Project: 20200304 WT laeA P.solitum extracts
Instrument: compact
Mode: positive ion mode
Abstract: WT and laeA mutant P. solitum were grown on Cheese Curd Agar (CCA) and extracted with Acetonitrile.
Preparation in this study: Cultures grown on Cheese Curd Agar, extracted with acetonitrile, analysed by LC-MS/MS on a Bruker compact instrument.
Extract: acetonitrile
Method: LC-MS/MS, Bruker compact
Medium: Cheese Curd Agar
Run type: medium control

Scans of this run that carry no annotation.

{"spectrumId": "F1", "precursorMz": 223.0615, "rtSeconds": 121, "mz": [97.969, 113.964, 126.968, 209.012, 116.971, 141.957, 124.894, 191.002, 207.031, 128.933, 118.940, 95.973, 115.985, 131.980], "intensity": [100.0, 16.0, 15.1, 14.0, 11.8, 10.7, 7.5, 6.8, 6.5, 6.3, 6.3, 5.8, 4.8, 4.6]}

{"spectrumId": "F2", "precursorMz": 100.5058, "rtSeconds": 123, "mz": [95.950, 97.932, 98.983, 98.966], "intensity": [100.0, 93.4, 85.7, 49.4]}

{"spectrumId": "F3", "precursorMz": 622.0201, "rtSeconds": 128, "mz": [539.999, 438.470, 331.971, 301.078, 389.882, 416.297, 487.682, 207.020, 447.690, 453.205, 478.990, 368.805, 454.820, 457.973], "intensity": [100.0, 24.0, 22.3, 22.0, 22.0, 21.6, 21.3, 19.9, 19.9, 19.9, 19.9, 19.6, 19.6, 19.6]}

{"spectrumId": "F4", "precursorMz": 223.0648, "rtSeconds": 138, "mz": [97.969, 113.964, 191.002, 116.969, 126.966, 209.009, 207.035, 127.975, 95.973, 118.944, 141.958, 96.972, 208.038, 192.002], "intensity": [100.0, 41.8, 23.5, 13.1, 10.1, 9.5, 9.0, 8.5, 7.3, 7.2, 5.7, 4.8, 4.6, 4.4]}

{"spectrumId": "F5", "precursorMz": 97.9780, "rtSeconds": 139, "mz": [97.951], "intensity": [100.0]}

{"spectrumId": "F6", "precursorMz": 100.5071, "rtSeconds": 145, "mz": [98.988, 98.967, 97.930], "intensity": [100.0, 98.6, 83.8]}

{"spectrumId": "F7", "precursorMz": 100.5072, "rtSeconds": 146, "mz": [98.980], "intensity": [100.0]}

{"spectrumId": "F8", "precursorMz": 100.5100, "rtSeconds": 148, "mz": [98.958, 98.942], "intensity": [100.0, 82.6]}

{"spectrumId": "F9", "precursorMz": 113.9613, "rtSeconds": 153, "mz": [98.005, 96.009, 107.012, 99.003, 113.963, 100.949, 108.010, 95.972, 103.958, 98.948, 108.964, 100.985, 99.942, 106.954], "intensity": [100.0, 72.7, 44.1, 43.7, 38.4, 28.0, 20.8, 19.0, 17.6, 13.6, 13.6, 12.9, 11.1, 11.1]}

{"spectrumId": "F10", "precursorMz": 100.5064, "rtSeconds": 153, "mz": [98.984, 97.932, 98.961, 95.948], "intensity": [100.0, 54.8, 46.0, 36.5]}

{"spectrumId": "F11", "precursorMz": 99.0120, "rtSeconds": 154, "mz": [97.956], "intensity": [100.0]}

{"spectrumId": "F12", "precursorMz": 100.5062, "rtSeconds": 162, "mz": [98.983, 95.951, 98.946], "intensity": [100.0, 53.6, 34.2]}

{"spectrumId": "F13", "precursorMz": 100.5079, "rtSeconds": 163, "mz": [98.984, 97.971], "intensity": [100.0, 62.5]}

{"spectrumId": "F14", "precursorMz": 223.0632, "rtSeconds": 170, "mz": [97.969, 190.996, 209.017, 126.968, 113.963, 118.940, 116.969, 131.983, 207.034, 117.980, 146.975, 100.931, 128.952, 129.899], "intensity": [100.0, 22.3, 19.9, 17.4, 16.6, 15.0, 8.0, 7.8, 7.8, 6.5, 6.5, 6.3, 6.2, 6.0]}

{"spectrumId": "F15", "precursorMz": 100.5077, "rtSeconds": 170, "mz": [97.931, 98.982, 98.961], "intensity": [100.0, 47.6, 44.7]}

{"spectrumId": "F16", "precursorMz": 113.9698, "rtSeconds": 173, "mz": [98.006, 100.943, 96.082, 107.014, 96.012, 98.996, 105.012, 108.029, 112.110, 99.998, 103.019, 97.004, 98.099, 95.014], "intensity": [100.0, 45.1, 43.3, 42.2, 23.5, 19.3, 15.5, 13.7, 11.6, 11.5, 9.3, 8.9, 8.9, 8.6]}

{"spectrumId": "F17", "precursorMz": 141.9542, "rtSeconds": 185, "mz": [97.969, 113.963, 118.941, 100.935, 128.942, 115.976, 104.007, 98.979, 131.971, 121.962, 136.954, 116.973, 117.953, 126.970], "intensity": [100.0, 55.4, 37.0, 19.8, 18.2, 14.3, 10.5, 9.7, 9.4, 9.3, 7.6, 6.7, 6.4, 6.4]}

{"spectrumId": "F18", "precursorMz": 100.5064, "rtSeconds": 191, "mz": [95.949, 94.942], "intensity": [100.0, 63.4]}

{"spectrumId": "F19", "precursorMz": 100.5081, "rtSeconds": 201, "mz": [95.951, 97.936, 98.985], "intensity": [100.0, 61.5, 40.8]}

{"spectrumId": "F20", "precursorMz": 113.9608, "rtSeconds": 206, "mz": [107.015, 105.014, 96.080, 111.967, 112.112, 97.971, 108.010, 103.946, 98.007, 108.967, 99.007, 98.960, 96.936, 105.940], "intensity": [100.0, 48.6, 44.3, 39.6, 39.6, 35.9, 28.3, 27.8, 21.7, 17.5, 17.0, 14.2, 9.4, 9.4]}

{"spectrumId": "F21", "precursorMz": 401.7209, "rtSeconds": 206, "mz": [244.129, 147.073, 233.129, 261.124, 129.101, 136.072, 281.202, 396.266, 227.096, 148.076, 247.150, 389.877, 183.148, 345.717], "intensity": [100.0, 45.4, 27.5, 26.5, 25.2, 23.1, 23.1, 20.6, 20.4, 20.0, 18.5, 15.6, 15.4, 15.0]}

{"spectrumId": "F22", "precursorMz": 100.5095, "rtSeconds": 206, "mz": [97.933, 98.988, 98.961], "intensity": [100.0, 84.1, 78.4]}

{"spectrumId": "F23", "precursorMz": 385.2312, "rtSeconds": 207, "mz": [110.071, 231.128, 129.102, 335.222, 237.136, 101.072, 232.124, 97.967, 233.135, 183.149, 238.160, 271.186, 251.162, 155.089], "intensity": [100.0, 41.1, 30.5, 18.0, 17.7, 17.3, 16.4, 12.5, 11.5, 11.3, 11.0, 10.9, 10.8, 10.7]}

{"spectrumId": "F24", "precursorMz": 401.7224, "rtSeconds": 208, "mz": [244.132, 299.197, 136.077, 147.078, 233.135, 227.109, 271.212, 129.105, 261.120, 181.131, 300.210, 396.253, 247.138, 280.174], "intensity": [100.0, 38.0, 33.6, 33.5, 26.7, 22.8, 17.4, 17.2, 16.6, 14.1, 13.1, 12.9, 12.7, 10.4]}

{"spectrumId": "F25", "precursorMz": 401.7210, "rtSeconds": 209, "mz": [244.126, 136.077, 147.077, 299.206, 129.101, 130.049, 233.131, 227.100, 219.147, 261.120, 205.028, 396.267, 281.192, 286.195], "intensity": [100.0, 25.2, 23.4, 22.8, 21.2, 20.3, 17.9, 17.1, 16.8, 12.7, 12.4, 12.0, 11.3, 10.1]}

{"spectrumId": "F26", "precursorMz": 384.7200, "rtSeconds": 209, "mz": [110.072, 231.124, 129.101, 183.155, 130.049, 112.083, 266.127, 111.075, 246.161, 115.960, 254.149, 101.110, 247.163, 246.855], "intensity": [100.0, 77.0, 27.3, 22.3, 17.8, 14.8, 14.3, 13.9, 13.5, 11.5, 11.5, 11.4, 10.7, 10.6]}

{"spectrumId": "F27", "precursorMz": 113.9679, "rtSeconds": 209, "mz": [98.006, 107.012, 105.011, 96.007, 97.974, 98.998, 100.954, 99.948, 110.014, 109.068, 97.060, 111.970], "intensity": [100.0, 83.6, 65.1, 30.2, 29.0, 26.0, 21.1, 18.5, 17.3, 15.7, 14.5, 12.6]}

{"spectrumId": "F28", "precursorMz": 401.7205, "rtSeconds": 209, "mz": [244.128, 227.102, 136.076, 130.051, 115.089, 147.080, 231.017, 262.322, 273.810, 287.341, 264.167, 314.182, 283.187, 194.030], "intensity": [100.0, 28.2, 22.2, 16.2, 16.0, 14.2, 12.9, 12.6, 12.0, 12.0, 11.3, 10.9, 10.7, 10.6]}

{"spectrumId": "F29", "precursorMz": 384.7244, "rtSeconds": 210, "mz": [231.122, 110.071, 143.116, 176.118, 215.138, 231.160, 254.161, 183.146, 115.087, 130.049, 232.128, 251.154, 157.112, 335.217], "intensity": [100.0, 79.8, 27.8, 24.4, 21.7, 20.9, 20.9, 20.3, 20.0, 18.8, 18.4, 17.1, 16.9, 15.6]}

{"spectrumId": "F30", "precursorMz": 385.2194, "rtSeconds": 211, "mz": [110.070, 231.123, 129.101, 238.162, 183.150, 254.165, 155.093, 130.049, 112.084, 226.151, 335.211, 212.139, 127.084, 176.121], "intensity": [100.0, 67.3, 42.1, 24.3, 20.8, 19.7, 15.8, 13.9, 12.6, 11.6, 11.6, 10.3, 9.9, 9.6]}

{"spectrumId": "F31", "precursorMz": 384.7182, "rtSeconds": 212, "mz": [110.071, 231.125, 129.100, 238.165, 183.151, 237.138, 266.129, 246.164, 155.088, 101.071, 97.970, 139.959, 186.097, 195.112], "intensity": [100.0, 43.3, 26.1, 24.7, 23.9, 22.6, 17.5, 17.4, 17.3, 15.4, 14.5, 14.3, 14.2, 13.1]}

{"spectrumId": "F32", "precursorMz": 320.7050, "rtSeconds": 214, "mz": [175.116, 236.831, 254.840, 238.835, 288.211, 272.853, 141.957, 192.840, 185.155, 110.070, 155.080, 197.806, 274.851, 197.965], "intensity": [100.0, 47.1, 41.7, 34.3, 33.6, 32.8, 29.1, 25.0, 24.6, 22.9, 22.1, 22.1, 20.3, 19.7]}

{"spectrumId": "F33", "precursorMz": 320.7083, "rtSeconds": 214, "mz": [175.118, 155.080, 254.842, 236.832, 288.197, 256.848, 185.161, 155.106, 272.858, 238.827, 249.886, 237.835, 166.090, 128.976], "intensity": [100.0, 77.4, 58.9, 35.1, 27.2, 25.9, 24.8, 23.7, 23.3, 20.0, 19.8, 19.2, 18.7, 16.4]}

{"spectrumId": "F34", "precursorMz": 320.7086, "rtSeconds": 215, "mz": [175.117, 155.082, 236.832, 256.838, 254.147, 288.201, 127.091, 226.845, 254.842, 271.176, 231.143, 241.140, 185.168, 238.829], "intensity": [100.0, 62.1, 57.3, 54.7, 51.7, 36.4, 34.4, 33.6, 32.3, 28.8, 28.0, 27.5, 27.2, 27.2]}

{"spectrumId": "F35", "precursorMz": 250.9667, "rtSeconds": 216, "mz": [115.959, 133.970, 110.071, 113.965, 116.959, 97.969, 144.916, 148.989, 175.010, 206.924, 95.067, 176.119, 195.112, 216.907], "intensity": [100.0, 47.7, 23.3, 18.4, 10.9, 10.4, 10.0, 8.9, 8.4, 7.9, 7.7, 7.7, 7.0, 6.1]}

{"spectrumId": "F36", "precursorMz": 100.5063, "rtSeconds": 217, "mz": [95.952, 97.933], "intensity": [100.0, 81.5]}

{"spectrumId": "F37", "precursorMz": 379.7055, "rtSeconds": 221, "mz": [175.119, 288.208, 254.159, 185.054, 216.101, 102.053, 240.158, 271.191, 367.163, 231.121, 305.174, 327.691, 110.070, 227.060], "intensity": [100.0, 72.4, 41.5, 36.0, 31.4, 28.5, 27.9, 26.3, 24.9, 24.7, 21.7, 21.4, 20.9, 20.9]}

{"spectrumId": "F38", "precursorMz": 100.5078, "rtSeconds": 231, "mz": [97.933, 98.987], "intensity": [100.0, 58.4]}

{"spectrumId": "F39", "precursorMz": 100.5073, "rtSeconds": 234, "mz": [97.932, 98.952, 96.960], "intensity": [100.0, 86.2, 76.9]}

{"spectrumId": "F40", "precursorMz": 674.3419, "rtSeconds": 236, "mz": [244.132, 245.134, 233.127, 261.126, 504.242, 505.249, 246.864, 147.069, 262.117, 455.784, 541.892, 407.184, 499.483, 539.241], "intensity": [100.0, 14.4, 10.5, 9.8, 7.9, 6.2, 5.8, 5.0, 5.0, 4.7, 4.6, 4.3, 4.1, 3.9]}

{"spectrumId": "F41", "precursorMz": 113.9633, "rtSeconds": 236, "mz": [98.006, 113.964, 98.027, 105.013, 102.950, 108.958, 104.017, 99.002, 108.014, 101.015, 97.971, 107.011, 95.961, 100.952], "intensity": [100.0, 64.3, 60.5, 60.5, 55.8, 55.0, 49.6, 39.5, 39.5, 38.8, 36.4, 34.9, 33.3, 19.4]}

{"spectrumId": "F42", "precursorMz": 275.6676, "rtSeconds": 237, "mz": [239.150, 136.075, 112.086, 110.073, 185.105, 140.080, 175.114, 197.128, 180.100, 240.155, 256.173, 260.141, 157.108, 113.962], "intensity": [100.0, 87.4, 31.0, 29.4, 23.3, 19.0, 18.6, 18.2, 17.7, 15.1, 12.5, 11.8, 11.7, 11.5]}

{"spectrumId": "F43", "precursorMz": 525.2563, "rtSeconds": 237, "mz": [244.131, 147.077, 227.096, 244.168, 275.059, 295.074, 265.122, 245.129, 223.064, 452.716, 318.794, 494.602, 379.913, 399.322], "intensity": [100.0, 48.3, 23.9, 12.3, 11.4, 11.3, 9.5, 8.3, 8.2, 7.6, 7.4, 7.4, 7.3, 6.9]}

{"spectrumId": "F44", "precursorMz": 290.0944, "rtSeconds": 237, "mz": [115.959, 133.971, 190.868, 172.860, 113.963, 127.979, 185.094, 212.070, 131.972, 196.994, 201.958, 226.892, 228.869, 254.069], "intensity": [100.0, 46.1, 37.9, 22.5, 17.8, 14.2, 14.0, 13.8, 13.3, 12.8, 12.8, 12.6, 12.2, 11.4]}

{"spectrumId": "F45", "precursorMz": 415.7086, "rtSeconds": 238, "mz": [403.179, 101.071, 200.100, 188.090, 272.136, 202.087, 201.087, 315.178, 404.180, 183.150, 405.169, 375.174, 157.109, 227.122], "intensity": [100.0, 36.3, 28.8, 28.6, 25.8, 24.5, 22.8, 17.0, 12.7, 11.8, 8.9, 8.6, 7.3, 7.3]}

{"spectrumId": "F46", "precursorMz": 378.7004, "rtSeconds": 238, "mz": [263.136, 129.102, 110.072, 251.150, 166.061, 223.153, 264.150, 120.082, 252.160, 339.205, 336.170, 234.128, 130.106, 363.216], "intensity": [100.0, 66.8, 49.0, 43.3, 33.2, 27.9, 23.8, 22.3, 21.4, 20.6, 20.5, 19.5, 16.1, 14.4]}

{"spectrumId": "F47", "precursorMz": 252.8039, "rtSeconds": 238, "mz": [110.072, 120.081, 115.960, 129.102, 231.121, 195.114, 181.120, 139.086, 121.085, 209.116, 225.124, 233.128, 111.070, 209.093], "intensity": [100.0, 95.6, 45.7, 27.4, 17.7, 13.1, 12.4, 12.1, 10.1, 10.0, 8.2, 8.2, 8.0, 7.9]}

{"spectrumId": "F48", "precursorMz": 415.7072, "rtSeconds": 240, "mz": [403.176, 101.071, 201.094, 200.103, 218.117, 404.176, 188.092, 272.139, 315.183, 202.088, 183.146, 293.163, 104.052, 363.234], "intensity": [100.0, 64.8, 47.2, 29.8, 23.9, 23.8, 23.5, 21.8, 21.7, 20.4, 20.2, 17.4, 12.3, 12.1]}

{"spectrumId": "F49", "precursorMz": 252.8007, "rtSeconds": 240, "mz": [110.071, 115.961, 120.081, 103.053, 133.968, 129.102, 95.085, 113.963, 116.960, 111.072, 184.103, 167.118, 129.978, 117.958], "intensity": [100.0, 78.0, 30.0, 29.0, 25.1, 15.5, 11.4, 10.9, 10.9, 10.8, 9.9, 7.4, 7.3, 7.3]}

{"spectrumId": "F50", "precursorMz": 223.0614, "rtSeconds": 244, "mz": [97.968, 113.964, 191.000, 209.011, 116.974, 95.974, 126.967, 207.027, 118.945, 141.959, 127.976, 128.942, 124.893, 131.971], "intensity": [100.0, 35.3, 29.9, 21.4, 12.1, 11.7, 11.0, 8.6, 7.7, 6.8, 6.7, 6.2, 5.9, 5.7]}

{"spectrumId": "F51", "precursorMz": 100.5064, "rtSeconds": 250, "mz": [98.985], "intensity": [100.0]}

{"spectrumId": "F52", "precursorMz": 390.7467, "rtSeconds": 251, "mz": [244.132, 147.077, 311.164, 341.273, 227.100, 197.164, 211.137, 181.139, 169.142, 310.210, 329.181, 329.211, 312.172, 318.852], "intensity": [100.0, 22.6, 20.4, 19.5, 18.1, 15.8, 14.5, 13.5, 12.3, 12.2, 12.2, 12.1, 12.0, 11.3]}

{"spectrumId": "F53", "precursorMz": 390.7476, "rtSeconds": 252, "mz": [244.127, 147.076, 181.130, 341.258, 149.027, 129.103, 227.100, 148.081, 245.130, 136.071, 183.146, 101.110, 211.147, 197.158], "intensity": [100.0, 41.6, 17.0, 16.3, 15.9, 15.7, 13.8, 12.7, 10.0, 9.9, 9.9, 8.6, 8.4, 7.7]}

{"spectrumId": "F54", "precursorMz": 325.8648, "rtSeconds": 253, "mz": [285.276, 246.862, 267.266, 264.879, 246.890, 303.299, 244.866, 286.284, 262.871, 304.287, 97.103, 274.192, 200.868, 282.888], "intensity": [100.0, 37.8, 22.5, 18.3, 16.5, 15.7, 13.7, 11.6, 9.4, 8.8, 8.6, 7.9, 7.2, 7.0]}

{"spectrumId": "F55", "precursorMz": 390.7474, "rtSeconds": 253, "mz": [244.129, 147.076, 227.104, 341.259, 181.133, 347.192, 245.135, 129.102, 211.141, 169.131, 149.021, 155.151, 329.170, 148.077], "intensity": [100.0, 38.6, 36.9, 19.1, 19.0, 16.3, 14.6, 14.4, 13.8, 12.0, 11.3, 10.1, 10.1, 9.6]}

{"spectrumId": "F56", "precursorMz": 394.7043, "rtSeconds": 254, "mz": [132.100, 102.054, 243.134, 329.174, 347.187, 311.163, 371.244, 110.072, 220.859, 129.105, 309.152, 240.140, 197.138, 238.889], "intensity": [100.0, 92.3, 88.5, 74.4, 55.9, 53.9, 50.0, 36.2, 31.8, 31.0, 29.0, 27.7, 26.7, 24.9]}

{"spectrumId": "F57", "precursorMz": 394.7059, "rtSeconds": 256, "mz": [132.102, 102.055, 243.133, 286.152, 371.240, 197.129, 130.050, 372.246, 112.087, 269.127, 241.128, 241.078, 115.091, 350.872], "intensity": [100.0, 82.9, 49.0, 43.8, 39.7, 36.5, 18.2, 16.4, 13.4, 13.4, 13.2, 11.8, 9.8, 9.3]}

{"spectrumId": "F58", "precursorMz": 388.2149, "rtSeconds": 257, "mz": [244.127, 120.080, 322.825, 341.248, 317.667, 132.100, 304.817, 197.123, 147.076, 254.158, 186.133, 102.054, 306.815, 129.097], "intensity": [100.0, 22.4, 19.7, 19.2, 16.4, 15.8, 15.0, 14.7, 13.7, 13.2, 12.8, 12.6, 11.8, 11.2]}

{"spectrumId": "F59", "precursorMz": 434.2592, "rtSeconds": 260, "mz": [244.128, 216.146, 428.297, 147.083, 209.093, 280.161, 211.145, 412.259, 227.103, 278.087, 410.274, 245.131, 315.191, 283.830], "intensity": [100.0, 31.1, 29.7, 21.3, 19.5, 17.3, 16.7, 16.7, 15.4, 15.0, 14.8, 13.2, 13.0, 12.4]}

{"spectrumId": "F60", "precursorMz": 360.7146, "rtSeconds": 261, "mz": [129.101, 329.217, 136.074, 279.136, 230.156, 256.163, 210.161, 311.207, 310.167, 213.160, 280.138, 323.209, 272.942, 341.260], "intensity": [100.0, 93.0, 77.6, 74.2, 64.3, 38.8, 32.3, 31.5, 31.2, 26.8, 23.2, 23.2, 22.7, 21.6]}
